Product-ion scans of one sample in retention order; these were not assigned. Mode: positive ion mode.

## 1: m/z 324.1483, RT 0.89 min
{"peaks": {"86.0949": 0.10, "110.0710": 0.06, "111.0734": 0.05, "120.0831": 0.10, "122.0749": 0.07, "130.0661": 0.35, "159.0916": 0.11, "167.0912": 0.05, "170.0607": 0.05, "177.1008": 0.04, "178.0979": 0.04, "195.0857": 0.26, "196.0935": 0.05, "213.1188": 0.04, "224.1169": 0.07, "229.1582": 0.05, "272.1408": 0.07, "324.1468": 1.00}}

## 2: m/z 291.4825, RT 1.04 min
{"peaks": {"84.0813": 0.68, "86.0940": 0.31, "95.0595": 0.20, "104.0530": 0.17, "110.0708": 1.00, "119.0472": 0.25, "129.1056": 0.58, "130.0062": 0.15, "130.0678": 0.21, "130.1055": 0.15, "138.0581": 0.16, "143.1206": 0.16, "156.0716": 0.16, "195.0919": 0.21, "240.1505": 0.16, "251.1520": 0.18, "254.1832": 0.18, "289.6836": 0.17}}

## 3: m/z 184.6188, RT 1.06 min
{"peaks": {"86.0952": 0.15, "91.0523": 0.07, "95.0591": 0.20, "110.0719": 1.00, "111.0666": 0.17, "115.0137": 0.07, "118.0841": 0.12, "118.9422": 0.06, "136.0475": 0.07, "139.0636": 0.09, "139.1141": 0.08, "141.9595": 0.10, "143.9320": 0.08, "156.1280": 0.15, "159.9669": 0.08, "160.9628": 0.06, "166.0631": 0.15, "183.0833": 0.10}}

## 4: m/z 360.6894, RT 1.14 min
{"peaks": {"84.0826": 0.40, "85.0828": 0.24, "86.0618": 0.10, "86.0985": 0.25, "110.0704": 0.32, "112.0975": 0.10, "116.0725": 0.67, "129.1013": 0.55, "182.0493": 0.12, "228.1694": 0.34, "240.1076": 0.11, "247.1351": 0.13, "260.1996": 0.19, "286.8313": 0.11, "288.1157": 0.11, "289.1587": 0.23, "303.1570": 0.12, "360.6859": 1.00}}

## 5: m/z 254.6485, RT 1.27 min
{"peaks": {"86.0951": 1.00, "87.1000": 0.14, "110.0710": 0.42, "112.0280": 0.14, "113.0432": 0.19, "116.0619": 0.13, "120.0973": 0.13, "129.1001": 0.21, "157.1337": 0.37, "158.1340": 0.22, "162.1009": 0.26, "166.0621": 0.36, "168.1306": 0.13, "227.1131": 0.95, "229.0680": 0.13, "235.1204": 0.31, "251.1579": 0.16, "253.0859": 0.14}}

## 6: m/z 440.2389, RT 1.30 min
{"peaks": {"86.0614": 0.20, "86.0951": 0.36, "120.0792": 0.22, "127.0879": 0.49, "147.0788": 0.15, "155.0830": 1.00, "156.0830": 0.19, "171.0766": 0.26, "235.1051": 0.13, "244.1291": 0.29, "255.1469": 0.10, "261.1222": 0.10, "268.1669": 0.14, "278.1495": 0.18, "411.7258": 0.23, "412.2327": 0.16, "430.6916": 0.12, "440.2360": 0.26}}

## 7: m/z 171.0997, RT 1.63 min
{"peaks": {"84.9578": 0.18, "98.0605": 0.13, "108.9848": 0.09, "143.1193": 0.08, "158.0917": 0.08, "171.0990": 1.00}}

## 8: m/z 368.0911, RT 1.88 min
{"peaks": {"84.9596": 0.14, "140.0678": 0.20, "144.0835": 0.12, "173.1242": 0.09, "185.1304": 0.42, "197.0714": 0.10, "227.1416": 0.21, "271.8912": 0.09, "281.0548": 0.11, "285.1541": 0.10, "289.1310": 0.10, "297.0432": 0.12, "303.0577": 0.14, "327.0594": 0.24, "329.0995": 0.09, "343.0782": 0.22, "345.0756": 1.00, "346.0816": 0.15}}

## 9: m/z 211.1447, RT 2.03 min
{"peaks": {"84.0788": 0.16, "86.0941": 0.16, "91.0564": 0.06, "98.0542": 0.07, "102.0900": 0.05, "110.0690": 0.04, "112.0857": 0.05, "119.0471": 0.12, "126.0797": 0.05, "129.1027": 0.15, "132.1047": 0.05, "136.0737": 0.22, "138.1271": 0.04, "147.1139": 0.04, "154.0744": 0.09, "183.1502": 0.07, "185.1614": 0.04, "211.1417": 1.00}}

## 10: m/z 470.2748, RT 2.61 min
{"peaks": {"127.0868": 0.17, "155.0816": 0.20, "229.1554": 1.00, "230.1583": 0.12, "342.2042": 0.18, "342.7041": 0.06, "356.2003": 0.08, "356.7028": 0.04, "390.7310": 0.09, "391.2325": 0.05, "404.7286": 0.17, "405.2297": 0.09, "410.2493": 0.06}}

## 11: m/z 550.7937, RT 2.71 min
{"peaks": {"120.0810": 0.05, "127.0867": 0.06, "133.0610": 0.05, "136.0759": 0.25, "155.0816": 0.19, "183.1498": 0.10, "213.0877": 0.09, "217.1341": 0.13, "230.1145": 1.00, "231.1172": 0.11, "235.1449": 0.16, "245.1294": 0.09, "252.1352": 0.04, "263.1400": 0.09, "337.2244": 0.13, "365.2188": 0.17}}

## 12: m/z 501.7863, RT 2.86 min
{"peaks": {"86.0951": 0.61, "120.0809": 0.36, "127.0869": 0.19, "136.0756": 0.74, "155.0816": 0.22, "185.1652": 0.66, "213.1596": 0.37, "217.1357": 0.25, "229.1550": 1.00, "230.1574": 0.14, "245.1282": 0.22, "286.1771": 0.25, "376.2214": 0.15, "383.2285": 0.52, "384.2347": 0.15, "399.2044": 0.23, "400.2077": 0.10, "408.1907": 0.10}}

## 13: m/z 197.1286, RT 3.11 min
{"peaks": {"93.0696": 0.06, "98.0603": 0.06, "100.0758": 0.06, "138.0887": 0.05, "141.1357": 0.05, "145.9400": 0.04, "150.1398": 0.03, "154.0394": 0.08, "154.0721": 0.18, "169.1359": 0.14, "176.0078": 0.06, "180.1002": 0.05, "181.1104": 0.04, "182.0695": 0.08, "197.1303": 1.00}}

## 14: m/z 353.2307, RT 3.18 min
{"peaks": {"105.0684": 0.04, "159.1297": 0.05, "164.0969": 0.05, "179.1199": 0.13, "182.0799": 0.04, "193.1294": 0.04, "195.0910": 0.05, "207.1159": 0.04, "213.1590": 0.05, "214.0443": 0.05, "235.1071": 0.20, "236.1092": 0.06, "240.9409": 0.05, "319.1196": 0.04, "331.6924": 0.05, "339.1284": 0.05, "351.1909": 0.06, "353.2312": 1.00}}

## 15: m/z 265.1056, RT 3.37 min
{"peaks": {"111.0448": 0.07, "111.1116": 0.04, "112.9955": 0.09, "115.1125": 0.07, "120.0817": 0.12, "121.0916": 0.04, "125.0192": 0.12, "129.9978": 0.10, "157.0116": 0.06, "193.0893": 0.06, "193.2438": 0.04, "202.0929": 0.08, "225.0690": 0.06, "265.1054": 1.00}}

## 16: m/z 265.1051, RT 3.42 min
{"peaks": {"79.0527": 0.11, "163.0822": 0.08, "170.0855": 0.09, "178.0763": 0.13, "181.0887": 0.17, "185.1362": 0.11, "206.1176": 0.31, "215.1200": 0.30, "223.1201": 0.09, "224.1235": 0.68, "225.1305": 0.11, "227.8694": 0.09, "228.0636": 0.11, "233.1291": 0.99, "235.1107": 0.13, "242.1381": 1.00, "254.1430": 0.13, "265.1032": 0.73}}

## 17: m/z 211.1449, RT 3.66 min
{"peaks": {"83.0844": 0.05, "86.0983": 0.09, "98.0601": 0.25, "109.1000": 0.14, "114.0908": 0.06, "151.1518": 0.05, "154.0682": 0.04, "155.1559": 0.05, "158.0830": 0.05, "162.0653": 0.05, "183.1459": 0.13, "193.1204": 0.04, "195.1358": 0.13, "211.1463": 1.00}}

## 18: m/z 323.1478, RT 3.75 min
{"peaks": {"98.9869": 0.04, "151.0742": 0.04, "155.1117": 0.06, "221.0287": 0.06, "223.1164": 0.05, "243.0679": 0.03, "251.1264": 0.09, "253.0393": 0.03, "256.1216": 0.04, "259.0315": 0.04, "266.1089": 0.03, "281.0714": 0.11, "284.8846": 0.04, "292.8245": 0.03, "295.9890": 0.03, "299.1399": 0.05, "318.1006": 0.03, "323.1474": 1.00}}

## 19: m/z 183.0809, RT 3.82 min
{"peaks": {"81.0680": 0.07, "90.9483": 0.12, "100.9417": 0.07, "105.0315": 0.43, "106.0386": 0.08, "113.9629": 0.05, "118.9427": 0.05, "137.9737": 0.07, "140.9513": 0.06, "144.9252": 0.08, "148.0115": 0.08, "155.9734": 0.05, "157.1297": 0.06, "159.9685": 0.09, "166.9793": 0.05, "168.0767": 0.08, "181.0715": 0.07, "183.0823": 1.00}}

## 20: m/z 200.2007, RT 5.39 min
{"peaks": {"84.0817": 0.13, "116.9210": 0.04, "121.0002": 0.07, "125.9841": 0.08, "127.9940": 0.05, "131.9941": 0.04, "174.1328": 0.09, "176.9962": 0.04, "200.2027": 1.00}}

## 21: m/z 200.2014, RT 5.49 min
{"peaks": {"76.9246": 0.05, "81.0685": 0.06, "84.0850": 0.08, "97.1037": 0.10, "111.1161": 0.12, "117.9231": 0.04, "153.0520": 0.05, "156.1022": 0.16, "182.1891": 0.05, "200.2033": 1.00}}

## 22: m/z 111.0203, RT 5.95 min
{"peaks": {"77.9996": 0.40, "84.9401": 0.10, "87.0039": 0.18, "88.0049": 0.78, "92.9977": 0.06, "97.0090": 1.00, "99.0115": 0.15, "100.0128": 0.17, "101.0163": 0.13, "106.0139": 0.46, "109.0191": 0.18, "111.0173": 0.15}}

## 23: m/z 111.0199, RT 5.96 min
{"peaks": {"79.0043": 0.11, "83.9987": 0.13, "87.0066": 0.18, "88.0009": 0.57, "89.0006": 0.20, "97.0092": 1.00, "98.0056": 0.13, "100.0144": 0.08, "101.0123": 0.10, "102.9507": 0.12, "107.0122": 0.09, "109.0173": 0.24, "111.0176": 0.12}}

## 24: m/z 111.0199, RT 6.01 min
{"peaks": {"78.0014": 0.10, "79.0005": 0.30, "79.9971": 0.17, "87.0032": 0.49, "88.0032": 1.00, "88.0814": 0.13, "97.0083": 0.70, "98.0071": 0.30, "100.0086": 0.30, "101.0184": 0.27, "101.9485": 0.13, "105.9956": 0.17, "106.0159": 0.10, "107.0126": 0.20, "111.0197": 0.15}}

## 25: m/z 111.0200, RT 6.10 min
{"peaks": {"77.9961": 0.10, "78.9995": 0.09, "82.9946": 0.10, "83.9942": 0.12, "87.0040": 0.21, "88.0042": 1.00, "89.0017": 0.34, "97.0088": 0.70, "97.0287": 0.12, "106.0192": 0.45, "109.0294": 0.10, "111.0185": 0.07}}

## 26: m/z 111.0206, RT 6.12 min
{"peaks": {"78.0001": 0.27, "79.0000": 0.17, "87.0049": 0.46, "88.0045": 0.48, "92.9029": 0.07, "93.0029": 0.25, "96.0104": 0.43, "97.0094": 1.00, "98.0073": 0.21, "106.0133": 0.17, "109.0159": 0.12}}

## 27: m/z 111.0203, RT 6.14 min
{"peaks": {"79.0006": 0.19, "87.0018": 0.16, "88.0044": 0.49, "88.9526": 0.07, "89.0013": 0.20, "90.0015": 0.09, "97.0097": 1.00, "97.9940": 0.08, "98.0059": 0.10, "106.0137": 0.24}}

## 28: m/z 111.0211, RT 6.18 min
{"peaks": {"79.0004": 0.07, "83.9941": 0.11, "87.0026": 0.17, "88.0043": 0.68, "93.0027": 0.08, "93.9979": 0.11, "97.0098": 1.00, "98.0016": 0.13, "98.9830": 0.09, "99.0126": 0.05, "106.0144": 0.34, "107.0107": 0.25, "109.0213": 0.09, "111.0197": 0.06}}

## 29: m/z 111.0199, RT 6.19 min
{"peaks": {"78.0009": 0.11, "78.9990": 0.25, "87.0032": 0.29, "88.0033": 0.84, "88.0228": 0.12, "89.0032": 0.10, "92.9956": 0.08, "96.0077": 0.17, "97.0090": 1.00, "98.0097": 0.08, "100.0175": 0.20, "106.0156": 0.28, "109.0217": 0.08}}

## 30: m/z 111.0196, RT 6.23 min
{"peaks": {"78.9988": 0.23, "87.0040": 0.35, "88.0042": 1.00, "89.0007": 0.14, "90.9241": 0.13, "96.0113": 0.11, "97.0106": 0.98, "98.0057": 0.14, "100.0132": 0.15, "106.0090": 0.09, "109.0132": 0.10}}

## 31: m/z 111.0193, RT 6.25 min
{"peaks": {"78.9991": 0.43, "87.0031": 0.42, "88.0035": 1.00, "89.0025": 0.19, "93.0457": 0.09, "97.0096": 0.62, "98.0042": 0.54, "99.0102": 0.27, "109.0131": 0.28}}

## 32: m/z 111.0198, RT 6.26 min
{"peaks": {"78.0010": 0.16, "79.9958": 0.15, "87.0037": 0.36, "88.0064": 0.38, "89.0010": 0.25, "96.0094": 0.14, "97.0097": 1.00, "98.0082": 0.42, "98.9625": 0.13, "99.0051": 0.13, "100.0079": 0.12, "106.0143": 0.17, "108.0141": 0.15}}

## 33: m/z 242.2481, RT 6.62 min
{"peaks": {"84.0792": 0.22, "86.0992": 0.08, "120.0861": 0.11, "154.0752": 0.13, "178.9589": 0.04, "180.0062": 0.14, "220.8575": 0.05, "233.9139": 0.08, "242.2505": 1.00}}

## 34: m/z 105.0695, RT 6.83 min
{"peaks": {"104.0550": 0.11, "104.0792": 0.13, "104.6443": 0.05, "105.0705": 1.00, "105.2248": 0.08}}

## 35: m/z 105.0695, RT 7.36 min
{"peaks": {"79.0531": 0.11, "103.0565": 0.18, "105.0680": 1.00}}

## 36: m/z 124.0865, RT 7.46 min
{"peaks": {"83.0596": 0.04, "106.0720": 0.11, "119.9626": 0.03, "124.0852": 1.00}}

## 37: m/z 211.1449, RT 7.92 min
{"peaks": {"86.0985": 0.12, "98.0616": 0.05, "114.0941": 0.14, "124.1175": 0.03, "138.1320": 0.05, "152.1320": 0.05, "153.0698": 0.05, "167.0823": 0.05, "167.1556": 0.07, "191.1402": 0.04, "195.1300": 0.05, "195.1527": 0.05, "211.1469": 1.00}}

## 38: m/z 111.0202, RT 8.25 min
{"peaks": {"78.9991": 0.15, "88.0040": 0.76, "92.9967": 0.04, "97.0098": 1.00, "98.0086": 0.05, "100.0135": 0.10, "106.0133": 0.34, "106.9917": 0.06, "107.0141": 0.04}}

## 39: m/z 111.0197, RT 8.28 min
{"peaks": {"78.9984": 0.24, "84.9957": 0.06, "88.0041": 0.46, "89.0019": 0.17, "93.9996": 0.05, "97.0091": 1.00, "98.0038": 0.06, "100.0090": 0.06, "106.0147": 0.31, "109.0218": 0.06, "111.0218": 0.05}}

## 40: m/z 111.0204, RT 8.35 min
{"peaks": {"78.9986": 0.16, "88.0046": 1.00, "92.9885": 0.06, "97.0092": 0.82, "98.0090": 0.15, "100.0133": 0.05, "106.0145": 0.29, "109.0211": 0.04}}

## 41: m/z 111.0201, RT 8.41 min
{"peaks": {"83.0495": 0.08, "84.9946": 0.07, "88.0041": 1.00, "89.0026": 0.10, "96.9001": 0.10, "97.0092": 0.98, "98.0069": 0.30, "100.0092": 0.09, "106.0168": 0.31, "107.0143": 0.07, "109.0206": 0.08}}

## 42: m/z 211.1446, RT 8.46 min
{"peaks": {"83.0840": 0.09, "86.0967": 0.22, "97.0970": 0.13, "124.0531": 0.05, "138.1316": 0.10, "140.1456": 0.08, "153.0663": 0.04, "154.0779": 0.06, "183.1381": 0.06, "211.1465": 1.00}}

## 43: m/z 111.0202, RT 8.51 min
{"peaks": {"78.9993": 0.20, "79.9949": 0.06, "83.9969": 0.08, "88.0042": 0.51, "89.0014": 0.15, "91.0082": 0.05, "92.0048": 0.04, "92.9075": 0.06, "97.0097": 1.00, "98.0043": 0.22, "106.0142": 0.23, "107.0117": 0.04}}

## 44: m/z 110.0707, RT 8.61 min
{"peaks": {"78.9976": 0.34, "88.0029": 0.47, "97.0087": 1.00, "104.9508": 0.18, "110.0692": 0.77}}

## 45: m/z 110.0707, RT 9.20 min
{"peaks": {"88.0041": 0.14, "110.0721": 1.00}}

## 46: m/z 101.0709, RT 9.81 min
{"peaks": {"100.5114": 0.17, "101.0720": 1.00, "101.1047": 0.17}}

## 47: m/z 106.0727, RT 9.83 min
{"peaks": {"79.0316": 0.28, "103.0532": 1.00, "106.0691": 0.77}}

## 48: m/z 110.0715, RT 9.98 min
{"peaks": {"88.0024": 0.10, "93.0458": 0.13, "94.0277": 0.08, "94.0573": 0.12, "95.0691": 0.11, "97.0120": 0.13, "108.0697": 0.07, "110.0735": 1.00}}

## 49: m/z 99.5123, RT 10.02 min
{"peaks": {"78.9982": 0.27, "79.9959": 0.08, "82.0643": 0.08, "83.9952": 0.16, "87.0038": 0.33, "88.0045": 0.94, "89.0002": 0.15, "91.9893": 0.10, "93.0055": 0.08, "96.0101": 0.42, "97.0089": 1.00, "98.0073": 0.20}}

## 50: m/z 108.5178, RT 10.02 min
{"peaks": {"76.9976": 0.07, "77.9982": 0.40, "86.0075": 0.07, "87.0046": 1.00, "95.0119": 0.07, "96.0096": 0.20, "97.0113": 0.14, "98.0140": 0.08, "106.0173": 0.12}}

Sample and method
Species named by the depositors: Homo sapiens
Mass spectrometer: maXis
Preparation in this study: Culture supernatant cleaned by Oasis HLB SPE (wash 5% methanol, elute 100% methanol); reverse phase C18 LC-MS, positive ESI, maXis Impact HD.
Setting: anaerobic
Medium: brain heart infusion broth
Extract: SPE, 100% methanol elution
Material: culture supernatant
Strain: Enterococcus faecium ERV102
Method: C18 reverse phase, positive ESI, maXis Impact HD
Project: HMP cultures full set
